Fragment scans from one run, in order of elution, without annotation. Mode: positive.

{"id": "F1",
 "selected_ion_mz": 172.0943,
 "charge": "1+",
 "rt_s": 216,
 "mz": [56.9213,76.0484,89.9401,94.0325,94.0376,99.0032,105.1093,107.9502,122.0191,125.9606,130.9662,148.9769,150.0143,172.0942],
 "intensity": [2,3,11,15,3,5,3,8,13,7,19,39,28,100]}

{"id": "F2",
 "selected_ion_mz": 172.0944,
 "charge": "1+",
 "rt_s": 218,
 "mz": [63.0646,72.9782,81.0275,89.9403,94.0320,107.9503,122.0193,125.9609,128.9507,130.9662,139.9571,148.9768,150.0139,172.0941],
 "intensity": [3,3,3,12,20,8,12,6,6,16,4,39,18,100]}

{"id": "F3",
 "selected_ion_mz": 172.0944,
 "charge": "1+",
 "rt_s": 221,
 "mz": [89.9402,92.0044,94.0322,97.1274,107.9502,122.0192,122.9986,125.9604,130.9662,148.9768,150.0138,172.0940],
 "intensity": [14,5,15,4,7,11,5,6,13,42,18,100]}

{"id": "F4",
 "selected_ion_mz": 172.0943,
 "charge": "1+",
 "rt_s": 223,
 "mz": [71.9296,79.9424,85.0146,89.9402,94.0323,107.9509,122.0193,125.9612,130.9660,148.9768,150.0138,153.9875,172.0941],
 "intensity": [6,5,6,11,34,18,23,8,33,83,37,6,100]}

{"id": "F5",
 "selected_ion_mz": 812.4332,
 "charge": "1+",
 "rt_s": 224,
 "mz": [98.0965,110.0965,114.9790,122.0958,130.0543,144.0805,157.0884,158.0964,250.1223,281.1640,295.1795,334.0550,354.1936,384.1912],
 "intensity": [3,3,2,4,3,3,67,13,9,7,11,3,17,100]}

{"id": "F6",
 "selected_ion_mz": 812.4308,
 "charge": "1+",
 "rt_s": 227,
 "mz": [98.0965,122.0960,144.0809,157.0881,158.0957,250.1211,252.1393,255.0874,281.1645,295.1788,322.1650,354.1934,384.1402,384.1904],
 "intensity": [4,4,4,58,10,12,3,3,6,6,3,22,5,100]}

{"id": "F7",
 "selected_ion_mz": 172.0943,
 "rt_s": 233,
 "mz": [67.9732,70.0938,89.9401,94.0320,105.0419,107.9505,122.0191,125.1370,125.9612,128.9498,130.9665,148.9768,150.0141,172.0942],
 "intensity": [4,3,12,20,4,11,11,4,6,4,15,42,25,100]}

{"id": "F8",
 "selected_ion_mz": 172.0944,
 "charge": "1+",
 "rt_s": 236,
 "mz": [51.9564,70.9875,84.9601,89.9402,94.0324,107.9506,122.0189,130.9661,148.9765,150.0142,172.0940],
 "intensity": [3,3,4,11,14,5,11,11,27,19,100]}

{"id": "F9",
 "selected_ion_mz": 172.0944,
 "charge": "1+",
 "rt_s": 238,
 "mz": [89.9399,94.0322,99.0035,107.9505,122.0189,130.9661,148.9768,150.0142,156.8745,172.0941],
 "intensity": [9,18,5,9,11,17,28,21,4,100]}

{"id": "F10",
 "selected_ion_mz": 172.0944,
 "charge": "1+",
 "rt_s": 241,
 "mz": [89.9399,94.0324,107.9503,122.0190,130.9662,137.9940,148.9770,150.0144,172.0941],
 "intensity": [8,17,6,11,10,3,28,19,100]}

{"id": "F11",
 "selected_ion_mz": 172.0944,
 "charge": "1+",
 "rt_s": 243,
 "mz": [71.9299,84.9599,89.9401,94.0324,107.9500,122.0191,125.9608,130.9662,131.1330,148.9768,150.0140,172.0941],
 "intensity": [4,4,8,21,8,9,8,11,3,31,16,100]}

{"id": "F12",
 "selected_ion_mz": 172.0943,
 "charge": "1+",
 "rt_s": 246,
 "mz": [58.9780,72.9374,84.9601,89.9399,94.0324,107.9507,122.0190,130.9661,131.0624,132.0038,148.9770,150.0141,172.0941],
 "intensity": [3,3,4,7,14,7,11,9,3,3,25,19,100]}

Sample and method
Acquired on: LTQ Orbitrap
Study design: A set of pure natural compounds isolated from various plant species by a company, run as standards for MS/MS spectral library building. No experimental comparison is designed.
Preparation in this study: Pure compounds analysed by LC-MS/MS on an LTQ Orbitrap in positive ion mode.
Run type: standard
Method: LTQ Orbitrap, positive mode
Material: pure plant-isolated natural compound
Dataset: MSMS-Chooser-[PF078-Stds-01]
Keywords: Natural produtcs, Plant isolated compounds, Pure compounds
Repository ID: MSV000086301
